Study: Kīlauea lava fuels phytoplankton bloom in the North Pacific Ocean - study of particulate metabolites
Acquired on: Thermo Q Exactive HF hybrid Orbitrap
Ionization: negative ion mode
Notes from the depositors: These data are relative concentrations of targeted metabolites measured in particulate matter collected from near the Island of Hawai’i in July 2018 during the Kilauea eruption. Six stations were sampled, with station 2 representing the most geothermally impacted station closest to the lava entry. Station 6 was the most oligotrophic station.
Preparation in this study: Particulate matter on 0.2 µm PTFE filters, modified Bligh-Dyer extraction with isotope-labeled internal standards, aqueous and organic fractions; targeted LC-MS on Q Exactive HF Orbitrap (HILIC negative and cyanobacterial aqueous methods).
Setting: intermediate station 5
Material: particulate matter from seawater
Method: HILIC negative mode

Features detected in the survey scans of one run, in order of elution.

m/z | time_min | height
61.0095 | 13.91 | 1.3e5
241.0119 | 13.91 | 1.1e5
313.8960 | 13.91 | 7.1e4
85.0283 | 13.91 | 7.0e4
230.9550 | 13.91 | 5.2e4
60.8695 | 13.93 | 2.2e5
306.3975 | 13.93 | 5.8e4
142.9164 | 13.94 | 7.9e4
157.9972 | 13.94 | 7.3e4
233.1544 | 13.94 | 5.9e4
226.0541 | 13.96 | 3.0e5
61.0170 | 13.96 | 1.5e5
130.9827 | 13.96 | 9.3e4
264.9431 | 13.96 | 8.8e4
193.9728 | 13.96 | 6.8e4
560.8766 | 13.97 | 8.5e4
198.9675 | 13.99 | 7.7e4
250.9630 | 14.00 | 7.7e4
129.0547 | 14.00 | 6.3e4
289.0333 | 14.03 | 1.9e5
112.9845 | 14.06 | 7.7e4
267.0725 | 14.06 | 7.6e4
104.9852 | 14.08 | 1.3e5
145.0133 | 14.08 | 6.4e4
214.0800 | 14.09 | 2.4e5
61.0101 | 14.09 | 1.2e5
193.9727 | 14.09 | 5.8e4
114.9352 | 14.11 | 3.1e5
87.0440 | 14.13 | 1.7e5
149.9618 | 14.13 | 1.2e5
283.6375 | 14.13 | 9.3e4
107.0352 | 14.14 | 2.1e5
83.0239 | 14.14 | 2.0e5
61.0090 | 14.14 | 1.1e5
283.6296 | 14.14 | 8.7e4
141.0006 | 14.16 | 1.7e5
208.9496 | 14.16 | 1.2e5
227.7136 | 14.16 | 1.2e5
138.0187 | 14.16 | 8.5e4
61.0269 | 14.17 | 1.8e5
61.0368 | 14.17 | 8.4e4
212.8724 | 14.17 | 7.1e4
118.9652 | 14.19 | 1.8e5
312.8973 | 14.20 | 7.6e4
136.8621 | 14.20 | 6.5e4
170.9962 | 14.20 | 5.4e4
116.9275 | 14.22 | 3.2e5
60.9566 | 14.22 | 1.8e5
60.9669 | 14.22 | 1.8e5
214.8324 | 14.22 | 1.0e5
207.9530 | 14.22 | 1.0e5
228.0699 | 14.22 | 7.6e4
157.0115 | 14.22 | 7.1e4
105.9348 | 14.22 | 5.4e4
129.0911 | 14.25 | 1.1e5
310.8978 | 14.25 | 7.1e4
118.0403 | 14.26 | 5.7e4
192.9719 | 14.28 | 2.7e5
191.9752 | 14.28 | 2.3e5
223.0457 | 14.31 | 3.0e5
222.9298 | 14.31 | 9.1e4
61.0272 | 14.32 | 1.7e5
60.9754 | 14.32 | 9.9e4
140.9646 | 14.32 | 9.3e4
115.0390 | 14.32 | 9.0e4
161.9793 | 14.34 | 1.0e5
89.0232 | 14.34 | 7.9e4
117.0183 | 14.34 | 6.0e4
158.0075 | 14.36 | 2.4e5
212.8345 | 14.36 | 8.9e4
135.9817 | 14.36 | 7.5e4
193.9730 | 14.37 | 6.5e4
157.0150 | 14.39 | 2.9e5
367.0364 | 14.39 | 2.7e5
149.0082 | 14.40 | 2.1e5
60.9667 | 14.40 | 1.5e5
214.0804 | 14.46 | 3.2e5
205.1594 | 14.48 | 2.8e5
450.7784 | 14.49 | 3.3e5
197.9222 | 14.55 | 3.4e5
352.8119 | 14.63 | 2.6e5
60.9475 | 14.73 | 2.5e5
549.7479 | 14.75 | 3.0e5
227.7167 | 14.81 | 2.8e5
96.9905 | 14.84 | 2.6e5
61.0270 | 14.84 | 2.3e5
331.8416 | 14.87 | 2.0e5
96.9917 | 14.88 | 3.0e5
220.8899 | 14.88 | 2.6e5
278.8803 | 14.88 | 1.9e5
170.8832 | 14.88 | 1.9e5
325.8497 | 14.90 | 2.7e5
215.0740 | 14.91 | 3.4e5
96.9955 | 14.91 | 1.7e5
234.8703 | 14.96 | 2.8e5
219.8933 | 14.96 | 2.3e5
227.7158 | 14.98 | 2.4e5
338.8312 | 14.99 | 2.9e5
61.0169 | 14.99 | 2.0e5
115.0754 | 15.02 | 2.9e5
96.9967 | 15.02 | 1.8e5
257.8777 | 15.04 | 1.7e5
308.0486 | 15.04 | 1.5e5
333.8384 | 15.05 | 2.2e5
258.8745 | 15.07 | 2.2e5
237.1245 | 15.07 | 1.8e5
334.8357 | 15.07 | 1.7e5
154.9127 | 15.07 | 1.5e5
61.0068 | 15.07 | 1.2e5
60.9567 | 15.08 | 2.4e5
249.9704 | 15.08 | 1.5e5
91.0209 | 15.10 | 2.4e5
220.8899 | 15.10 | 1.3e5
95.9791 | 15.11 | 1.4e5
259.8397 | 15.11 | 1.3e5
270.0660 | 15.11 | 1.2e5
205.1594 | 15.13 | 3.1e5
274.8878 | 15.13 | 2.0e5
386.8167 | 15.13 | 1.4e5
61.0085 | 15.13 | 1.2e5
238.8792 | 15.13 | 1.2e5
156.9957 | 15.14 | 2.0e5
180.9119 | 15.16 | 2.6e5
385.8181 | 15.17 | 9.7e4
141.0006 | 15.19 | 1.9e5
166.9317 | 15.19 | 1.4e5
495.7693 | 15.19 | 1.3e5
560.8765 | 15.19 | 1.0e5
256.2364 | 15.19 | 9.3e4
196.8849 | 15.20 | 2.2e5
61.0084 | 15.20 | 1.3e5
191.0193 | 15.22 | 1.3e5
60.9749 | 15.22 | 1.0e5
61.0169 | 15.24 | 2.1e5
326.8481 | 15.24 | 1.6e5
60.9668 | 15.24 | 1.3e5
117.0183 | 15.24 | 1.2e5
276.8660 | 15.25 | 1.9e5
227.7106 | 15.25 | 1.5e5
218.9441 | 15.25 | 9.0e4
60.9570 | 15.27 | 1.6e5
60.9777 | 15.27 | 1.0e5
85.0283 | 15.27 | 8.9e4
176.9326 | 15.28 | 1.7e5
212.8345 | 15.28 | 8.6e4
252.9149 | 15.30 | 1.9e5
148.1122 | 15.30 | 7.7e4
93.9595 | 15.30 | 6.0e4
98.9657 | 15.31 | 2.4e5
376.8143 | 15.31 | 8.4e4
129.0546 | 15.31 | 6.9e4
386.8163 | 15.33 | 9.6e4
288.8492 | 15.33 | 9.3e4
199.1698 | 15.33 | 9.0e4
295.8389 | 15.36 | 9.3e4
445.7866 | 15.36 | 7.6e4
284.2679 | 15.36 | 6.8e4
235.8703 | 15.36 | 6.4e4
87.0076 | 15.36 | 6.3e4
212.8724 | 15.36 | 6.2e4
91.0290 | 15.36 | 5.7e4
94.9559 | 15.41 | 1.8e5
133.0173 | 15.41 | 8.5e4
88.0028 | 15.41 | 7.4e4
107.0352 | 15.42 | 3.0e5
132.0557 | 15.42 | 1.3e5
165.9350 | 15.42 | 8.7e4
61.0170 | 15.44 | 1.3e5
211.2817 | 15.44 | 7.1e4
101.0232 | 15.45 | 1.3e5
228.0701 | 15.45 | 1.0e5
214.8327 | 15.47 | 1.3e5
61.0360 | 15.47 | 1.2e5
61.0095 | 15.47 | 1.2e5
60.9736 | 15.47 | 9.0e4
254.9188 | 15.48 | 1.1e5
350.8677 | 15.48 | 6.5e4
84.0079 | 15.50 | 7.8e4
121.0434 | 15.50 | 7.2e4
560.8763 | 15.50 | 7.1e4
210.9720 | 15.50 | 6.3e4
120.9538 | 15.53 | 1.1e5
276.8665 | 15.53 | 1.0e5
166.9272 | 15.54 | 6.4e4
245.8934 | 15.54 | 5.8e4
88.9869 | 15.57 | 2.6e5
96.9412 | 15.57 | 5.9e4
186.9580 | 15.57 | 5.5e4
148.1123 | 15.59 | 6.3e4
257.8775 | 15.59 | 5.7e4
128.9670 | 15.60 | 1.2e5
138.9433 | 15.60 | 8.3e4
315.8663 | 15.60 | 7.5e4
61.0037 | 15.62 | 1.0e5
115.0390 | 15.64 | 1.3e5
190.9182 | 15.67 | 7.9e4
176.9321 | 15.68 | 6.5e4
108.9363 | 15.70 | 1.7e5
61.0366 | 15.70 | 8.2e4
214.8326 | 15.71 | 1.0e5
109.0396 | 15.73 | 2.9e5
61.0269 | 15.73 | 1.8e5
252.9213 | 15.73 | 1.6e5
91.0290 | 15.73 | 1.6e5
196.9276 | 15.74 | 1.5e5
89.0232 | 15.74 | 1.0e5
112.9845 | 15.74 | 6.4e4
129.0547 | 15.74 | 5.9e4
253.9219 | 15.76 | 8.0e4
118.0401 | 15.76 | 7.1e4
161.8933 | 15.79 | 6.7e4
239.8713 | 15.82 | 1.8e5
61.0358 | 15.82 | 1.5e5
140.9646 | 15.82 | 8.1e4
85.0283 | 15.82 | 8.0e4
199.1697 | 15.82 | 5.6e4
162.8927 | 15.84 | 1.7e5
60.9801 | 15.84 | 1.6e5
158.8924 | 15.84 | 7.4e4
60.9732 | 15.85 | 1.1e5
93.9595 | 15.85 | 9.8e4
254.9188 | 15.85 | 9.0e4
242.8730 | 15.87 | 2.2e5
159.8931 | 15.87 | 1.2e5
164.8947 | 15.87 | 8.3e4
98.0236 | 15.87 | 8.1e4
237.8713 | 15.88 | 3.2e5
234.8721 | 15.88 | 3.0e5
236.8704 | 15.88 | 2.2e5
165.0187 | 15.88 | 1.1e5
176.9320 | 15.88 | 6.0e4
156.8941 | 15.90 | 1.2e5
61.0041 | 15.90 | 1.1e5
60.9475 | 15.91 | 2.0e5
150.9496 | 15.91 | 1.2e5
87.0076 | 15.91 | 7.1e4
60.9763 | 15.93 | 1.0e5
160.8919 | 15.93 | 1.0e5
270.0660 | 15.93 | 8.1e4
161.9792 | 15.93 | 5.1e4
138.0188 | 15.95 | 8.4e4
138.9368 | 15.96 | 2.6e5
214.0813 | 15.96 | 2.1e5
136.8908 | 15.96 | 1.4e5
129.0911 | 15.96 | 9.1e4
60.8694 | 15.98 | 3.2e5
61.0166 | 15.99 | 1.5e5
208.9496 | 16.01 | 1.0e5
233.1546 | 16.01 | 8.8e4
83.0239 | 16.02 | 3.3e5
107.0352 | 16.02 | 3.3e5
109.0397 | 16.02 | 2.5e5
227.7131 | 16.02 | 1.2e5
117.0397 | 16.07 | 1.9e5
199.1699 | 16.07 | 6.8e4
112.9846 | 16.07 | 6.5e4
85.0283 | 16.09 | 7.6e4
135.9442 | 16.10 | 3.0e5
61.0064 | 16.10 | 8.9e4
61.0271 | 16.12 | 2.0e5
386.0342 | 16.12 | 7.8e4
60.8695 | 16.13 | 3.1e5
60.9733 | 16.13 | 1.3e5
61.9980 | 16.13 | 1.0e5
140.9821 | 16.15 | 1.9e5
222.9301 | 16.15 | 9.7e4
60.9753 | 16.16 | 1.3e5
268.8990 | 16.16 | 1.3e5
162.9761 | 16.16 | 6.9e4
207.9531 | 16.16 | 6.0e4
212.8723 | 16.16 | 5.5e4
270.0661 | 16.21 | 9.3e4
61.0366 | 16.21 | 7.7e4
136.9786 | 16.21 | 5.0e4
195.9055 | 16.26 | 1.2e5
61.0166 | 16.27 | 1.2e5
61.0036 | 16.27 | 1.2e5
207.9530 | 16.27 | 8.1e4
162.9761 | 16.29 | 9.1e4
107.0352 | 16.30 | 3.3e5
61.0108 | 16.32 | 1.2e5
107.9331 | 16.32 | 5.7e4
60.8695 | 16.33 | 2.8e5
227.7108 | 16.33 | 1.3e5
272.8839 | 16.33 | 7.5e4
84.0079 | 16.33 | 7.5e4
150.9496 | 16.35 | 9.3e4
61.0044 | 16.36 | 9.6e4
152.9469 | 16.36 | 7.1e4
157.0116 | 16.39 | 6.0e4
109.0397 | 16.41 | 2.6e5
91.0290 | 16.41 | 1.6e5
121.0509 | 16.41 | 1.1e5
134.0350 | 16.41 | 9.0e4
120.0557 | 16.41 | 8.7e4
112.9845 | 16.43 | 7.8e4
117.0182 | 16.43 | 7.1e4
60.8694 | 16.44 | 3.4e5
162.8928 | 16.46 | 5.5e4
148.1123 | 16.46 | 5.1e4
61.0271 | 16.47 | 1.8e5
190.9182 | 16.47 | 9.9e4
199.1698 | 16.47 | 7.3e4
212.8346 | 16.47 | 6.5e4
238.8699 | 16.47 | 5.7e4
60.9669 | 16.49 | 1.1e5
60.9758 | 16.49 | 9.9e4
99.9246 | 16.50 | 3.4e5
61.0033 | 16.50 | 2.3e5
133.0173 | 16.50 | 7.1e4
165.0187 | 16.52 | 8.5e4
61.0071 | 16.53 | 9.7e4
166.9273 | 16.53 | 8.5e4
114.9330 | 16.56 | 2.7e5
98.9657 | 16.56 | 1.8e5
118.9259 | 16.58 | 1.6e5
107.9331 | 16.58 | 6.2e4
91.0290 | 16.61 | 1.3e5
143.9147 | 16.63 | 1.5e5
117.0183 | 16.64 | 6.0e4
155.9996 | 16.66 | 1.7e5
207.9530 | 16.66 | 9.2e4
139.9372 | 16.66 | 5.2e4
61.0096 | 16.67 | 1.1e5
61.0270 | 16.73 | 2.2e5
129.0547 | 16.73 | 7.9e4
264.9431 | 16.73 | 6.7e4
60.8694 | 16.75 | 3.2e5
61.0095 | 16.76 | 1.2e5
129.0911 | 16.76 | 1.1e5
89.0232 | 16.76 | 8.7e4
60.9797 | 16.79 | 1.1e5
60.9570 | 16.83 | 1.9e5
161.9793 | 16.83 | 8.9e4
199.1699 | 16.86 | 6.6e4
63.9995 | 16.90 | 9.7e4
83.0239 | 16.92 | 2.9e5
109.0397 | 16.92 | 2.2e5
61.0042 | 16.92 | 1.2e5
60.9674 | 16.92 | 8.7e4
165.0186 | 16.92 | 6.1e4
150.9497 | 16.95 | 9.0e4
61.0361 | 16.96 | 1.4e5
218.9697 | 16.99 | 6.7e4
60.9734 | 17.02 | 1.4e5
60.9661 | 17.02 | 1.1e5
162.9760 | 17.02 | 6.9e4
132.8669 | 17.04 | 9.4e4
350.8677 | 17.04 | 7.2e4
61.0170 | 17.06 | 2.4e5
61.0270 | 17.06 | 1.9e5
121.0509 | 17.06 | 6.7e4
283.6374 | 17.07 | 9.7e4
214.8326 | 17.07 | 8.8e4
140.9647 | 17.09 | 1.1e5
196.9277 | 17.09 | 8.2e4
61.0078 | 17.10 | 1.1e5
60.9755 | 17.10 | 1.0e5
107.9331 | 17.12 | 6.5e4
61.0105 | 17.16 | 1.2e5
97.9583 | 17.16 | 1.0e5
214.0804 | 17.18 | 2.5e5
560.8766 | 17.18 | 8.0e4
60.9475 | 17.19 | 1.6e5
98.0236 | 17.19 | 9.0e4
118.0401 | 17.19 | 5.4e4
132.0557 | 17.21 | 1.4e5
61.0361 | 17.21 | 1.1e5
91.0290 | 17.21 | 1.1e5
109.9409 | 17.21 | 8.8e4
63.9995 | 17.21 | 7.9e4
98.9658 | 17.22 | 1.6e5
212.8725 | 17.24 | 5.8e4
60.9792 | 17.25 | 1.3e5
228.0700 | 17.27 | 8.9e4
129.0547 | 17.27 | 7.1e4
171.1384 | 17.29 | 9.2e4
164.9344 | 17.29 | 8.9e4
212.8344 | 17.29 | 7.5e4
227.7123 | 17.30 | 1.3e5
150.9497 | 17.30 | 7.3e4
161.9794 | 17.30 | 7.2e4
96.9763 | 17.30 | 7.1e4
107.0352 | 17.32 | 2.3e5
283.6296 | 17.32 | 8.4e4
165.0186 | 17.33 | 3.3e5
91.0290 | 17.33 | 1.1e5
199.1699 | 17.33 | 7.2e4
121.0285 | 17.35 | 2.4e5
61.0104 | 17.35 | 1.0e5
138.0187 | 17.35 | 9.9e4
195.9311 | 17.35 | 5.7e4
117.0182 | 17.35 | 4.8e4
136.8908 | 17.36 | 1.7e5
118.9258 | 17.38 | 3.1e5
61.0169 | 17.38 | 2.2e5
61.0359 | 17.38 | 1.3e5
156.9425 | 17.38 | 7.6e4
141.0006 | 17.39 | 1.7e5
316.8905 | 17.39 | 1.3e5
